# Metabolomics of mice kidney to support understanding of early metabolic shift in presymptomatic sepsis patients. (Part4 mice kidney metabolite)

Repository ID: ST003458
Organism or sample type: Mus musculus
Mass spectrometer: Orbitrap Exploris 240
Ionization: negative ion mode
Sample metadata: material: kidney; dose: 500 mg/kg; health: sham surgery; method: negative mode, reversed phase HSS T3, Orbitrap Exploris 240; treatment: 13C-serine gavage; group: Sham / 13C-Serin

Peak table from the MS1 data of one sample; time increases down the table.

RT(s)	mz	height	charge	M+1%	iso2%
339	293.114	3.5e5	1	16	-
339	288.157	8.1e4	-	-	-
339	153.900	6.3e4	-	-	-
340	424.057	1.4e5	-	-	-
340	415.231	1.1e5	-	-	-
340	404.000	1.0e5	1	40	72
340	267.074	9.5e4	-	-	-
340	316.188	8.5e4	-	-	-
340	239.053	8.1e4	-	-	-
340	459.221	5.8e4	-	-	-
340	347.122	5.4e4	-	-	-
340	407.230	5.3e4	-	-	-
340	354.144	5.1e4	-	-	-
341	317.126	1.3e5	-	-	-
341	414.029	1.2e5	-	-	-
341	393.128	1.1e5	-	-	-
341	344.182	9.2e4	-	-	-
341	379.060	7.9e4	-	-	-
341	307.015	5.8e4	-	-	-
341	306.008	2.7e5	-	-	-
341	341.984	2.0e5	1	19	65
341	316.036	1.8e5	-	-	-
341	331.112	1.1e5	-	-	-
341	220.129	8.4e4	-	-	-
341	308.004	7.8e4	-	-	-
341	272.162	7.2e4	-	-	-
341	285.107	6.6e4	-	-	-
341	360.177	6.2e4	-	-	-
341	748.436	5.7e4	-	-	-
341	319.045	5.3e4	-	-	-
342	126.881	2.3e5	-	-	-
342	164.836	1.6e5	-	-	-
342	371.193	5.9e4	-	-	-
343	183.848	1.8e5	-	-	-
343	221.842	1.6e5	-	-	-
343	332.183	1.2e5	-	-	-
343	185.845	1.2e5	-	-	-
343	246.098	7.4e4	-	-	-
343	163.941	7.1e4	-	-	-
344	231.135	3.6e5	1	12	-
344	219.845	2.2e5	-	-	-
344	207.837	2.1e5	-	-	-
344	205.840	2.1e5	-	-	-
344	346.162	1.4e5	-	-	-
344	172.868	1.2e5	-	-	-
344	255.822	8.4e4	-	-	-
344	161.850	8.3e4	-	-	-
344	148.879	8.1e4	-	-	-
344	209.834	7.4e4	-	-	-
344	193.877	7.0e4	-	-	-
344	219.863	6.9e4	-	-	-
344	201.889	6.5e4	-	-	-
344	240.855	6.2e4	-	-	-
344	265.851	5.2e4	-	-	-
344	228.846	4.9e4	-	-	-
344	389.053	1.0e5	-	-	-
344	238.858	9.7e4	-	-	-
344	168.836	9.2e4	-	-	-
344	163.847	8.9e4	-	-	-
344	368.995	8.2e4	-	-	-
344	238.875	6.3e4	-	-	-
344	379.024	6.2e4	-	-	-
344	414.272	5.3e4	-	-	-
345	229.874	2.2e5	-	-	-
345	371.266	1.7e5	-	-	-
345	131.035	1.5e5	-	-	-
345	187.861	1.3e5	-	-	-
345	712.473	1.1e5	-	-	-
345	338.136	9.3e4	-	-	-
345	189.858	9.1e4	-	-	-
345	213.915	7.3e4	-	-	-
345	217.018	5.4e4	-	-	-
345	187.873	4.9e4	-	-	-
346	170.833	1.4e5	-	-	-
346	385.161	1.3e5	-	-	-
346	257.819	7.1e4	-	-	-
346	195.811	7.1e4	-	-	-
346	100.934	3.9e5	-	-	-
346	279.135	2.6e5	-	-	-
346	357.214	8.6e4	-	-	-
346	232.119	8.6e4	-	-	-
346	273.109	5.2e4	-	-	-
347	277.119	1.4e5	1	16	-
347	329.998	1.1e5	-	-	-
347	385.008	1.0e5	-	-	-
347	593.311	1.0e5	2	65	-
347	403.068	9.9e4	-	-	-
347	365.974	9.1e4	-	-	-
347	290.115	8.3e4	-	-	-
347	383.010	4.8e4	-	-	-
348	281.099	3.5e5	-	-	-
348	318.029	3.2e5	-	-	-
348	272.023	3.2e5	-	-	-
348	317.020	3.0e5	-	-	-
348	254.080	2.4e5	-	-	-
348	301.026	2.0e5	-	-	-
348	380.942	1.9e5	-	-	-
348	286.091	1.8e5	-	-	-
348	288.067	1.8e5	-	-	-
348	378.945	1.7e5	-	-	-
